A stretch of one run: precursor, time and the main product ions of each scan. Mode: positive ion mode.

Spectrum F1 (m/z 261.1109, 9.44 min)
mz 261.1115 intens 1000
mz 258.1141 intens 64
mz 244.0879 intens 105
mz 237.8575 intens 31
mz 226.1583 intens 104
mz 225.1489 intens 195
mz 218.1438 intens 111
mz 215.0542 intens 78
mz 195.1120 intens 58
mz 189.1247 intens 109
mz 183.0880 intens 78
mz 177.1096 intens 104
mz 148.9631 intens 115
mz 127.0692 intens 82
mz 123.0741 intens 64
mz 122.9992 intens 116
mz 116.9205 intens 58

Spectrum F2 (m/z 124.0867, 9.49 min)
mz 124.0870 intens 1000
mz 124.0403 intens 378
mz 123.9656 intens 130
mz 123.0910 intens 120

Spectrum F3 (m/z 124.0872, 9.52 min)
mz 124.0860 intens 1000
mz 106.0650 intens 57
mz 90.9146 intens 66
mz 88.9540 intens 11

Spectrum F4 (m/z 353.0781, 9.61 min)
mz 353.0814 intens 1000
mz 351.2170 intens 831
mz 351.1823 intens 798
mz 335.3217 intens 387
mz 334.3177 intens 371
mz 333.2005 intens 411
mz 311.2140 intens 460
mz 279.7827 intens 500
mz 279.1281 intens 548
mz 267.1890 intens 387
mz 244.9579 intens 419
mz 231.1901 intens 411
mz 216.9588 intens 436
mz 213.0180 intens 363
mz 201.8668 intens 492
mz 179.1150 intens 436
mz 151.0958 intens 387
mz 115.1110 intens 436

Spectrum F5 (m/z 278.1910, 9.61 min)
mz 278.1892 intens 1000
mz 235.1271 intens 115
mz 234.1414 intens 261
mz 233.1353 intens 290
mz 204.1100 intens 121
mz 193.1203 intens 142
mz 191.0896 intens 434
mz 189.8577 intens 142
mz 180.0901 intens 121
mz 179.0845 intens 221
mz 167.8548 intens 123
mz 157.1220 intens 125
mz 155.1423 intens 121
mz 117.0745 intens 236
mz 109.9677 intens 125
mz 105.0825 intens 180
mz 103.0586 intens 115
mz 91.0539 intens 123

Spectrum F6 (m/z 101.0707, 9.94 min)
mz 101.0718 intens 1000
mz 91.9297 intens 234
mz 89.9977 intens 23
mz 83.0862 intens 191

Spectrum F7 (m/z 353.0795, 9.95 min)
mz 353.0789 intens 1000
mz 337.2213 intens 103
mz 334.3581 intens 112
mz 331.8618 intens 118
mz 328.0198 intens 109
mz 322.7521 intens 109
mz 300.9064 intens 101
mz 291.9258 intens 107
mz 282.9943 intens 107
mz 234.9353 intens 99
mz 230.8731 intens 112
mz 230.1454 intens 147
mz 196.2381 intens 133
mz 187.9917 intens 105
mz 171.0352 intens 94
mz 138.0928 intens 118
mz 115.9723 intens 98
mz 115.1111 intens 188

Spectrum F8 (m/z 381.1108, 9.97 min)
mz 381.1115 intens 1000
mz 363.3315 intens 581
mz 359.2016 intens 607
mz 339.3896 intens 634
mz 335.8683 intens 518
mz 313.2260 intens 643
mz 291.9530 intens 554
mz 284.9117 intens 581
mz 278.8494 intens 527
mz 274.8933 intens 643
mz 266.8741 intens 527
mz 261.8449 intens 616
mz 254.9109 intens 581
mz 232.9316 intens 554
mz 204.0250 intens 571
mz 192.8443 intens 562
mz 174.9967 intens 581
mz 171.0976 intens 625

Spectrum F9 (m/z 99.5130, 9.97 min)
mz 98.0080 intens 154
mz 97.0096 intens 1000
mz 96.8584 intens 41
mz 96.0099 intens 179
mz 95.0067 intens 43
mz 89.0023 intens 152
mz 88.9485 intens 55
mz 88.0225 intens 79
mz 88.0034 intens 363
mz 87.0048 intens 672
mz 83.9986 intens 44
mz 81.0333 intens 41
mz 79.9972 intens 47
mz 79.0185 intens 82
mz 77.9983 intens 203

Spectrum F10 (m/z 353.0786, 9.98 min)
mz 353.0798 intens 1000
mz 348.3363 intens 170
mz 328.1568 intens 176
mz 325.3682 intens 167
mz 321.1293 intens 186
mz 308.8972 intens 186
mz 268.9176 intens 189
mz 266.9093 intens 251
mz 236.0948 intens 192
mz 233.8976 intens 167
mz 230.9034 intens 214
mz 230.1820 intens 179
mz 230.1391 intens 201
mz 213.9495 intens 255
mz 185.8961 intens 186
mz 174.9705 intens 176
mz 168.9282 intens 198
mz 167.0319 intens 182

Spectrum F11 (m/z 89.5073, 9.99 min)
mz 88.0038 intens 42
mz 87.0046 intens 1000
mz 86.0047 intens 39
mz 81.9450 intens 23
mz 79.0196 intens 34
mz 78.9982 intens 22
mz 77.9977 intens 94

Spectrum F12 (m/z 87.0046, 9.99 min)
mz 87.0032 intens 1000
mz 78.0109 intens 256
mz 77.9979 intens 388
mz 76.9993 intens 223
mz 74.9357 intens 179

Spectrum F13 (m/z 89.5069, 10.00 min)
mz 88.0053 intens 38
mz 87.0043 intens 1000
mz 86.0068 intens 20
mz 82.9968 intens 20
mz 79.0185 intens 108
mz 77.9993 intens 102
mz 77.8929 intens 18

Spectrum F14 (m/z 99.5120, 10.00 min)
mz 98.0076 intens 88
mz 97.0321 intens 43
mz 97.0095 intens 195
mz 96.0090 intens 200
mz 90.9882 intens 45
mz 90.9472 intens 96
mz 90.0101 intens 50
mz 89.9370 intens 46
mz 89.0067 intens 50
mz 88.0267 intens 47
mz 88.0015 intens 86
mz 87.0030 intens 1000
mz 79.0163 intens 51
mz 77.9981 intens 82

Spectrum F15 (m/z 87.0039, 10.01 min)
mz 87.0046 intens 1000
mz 85.0057 intens 205
mz 78.0052 intens 179

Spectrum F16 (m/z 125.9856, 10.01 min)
mz 125.9826 intens 90
mz 120.9545 intens 104
mz 117.9648 intens 107
mz 115.9824 intens 86
mz 115.9610 intens 77
mz 115.9427 intens 113
mz 114.0275 intens 111
mz 110.9807 intens 104
mz 108.9109 intens 97
mz 107.9491 intens 85
mz 106.9694 intens 106
mz 106.9424 intens 113
mz 102.9720 intens 104
mz 89.9389 intens 100
mz 88.9330 intens 109
mz 84.9599 intens 1000
mz 82.9536 intens 62
mz 75.9437 intens 76

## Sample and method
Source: Homo sapiens
Instrument: maXis
Study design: Skin and body-site metabolomes of human volunteers (surfers) sampled at several body sites. Each volunteer was swabbed at up to nine body sites, allowing comparison of metabolite profiles between body sites.
Preparation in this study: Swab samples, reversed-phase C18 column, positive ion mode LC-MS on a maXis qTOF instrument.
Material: skin swab, foot
Method: C18 column, positive mode, maXis
Title: Surferbiome Morocco
Tags: surferbiome, americangut
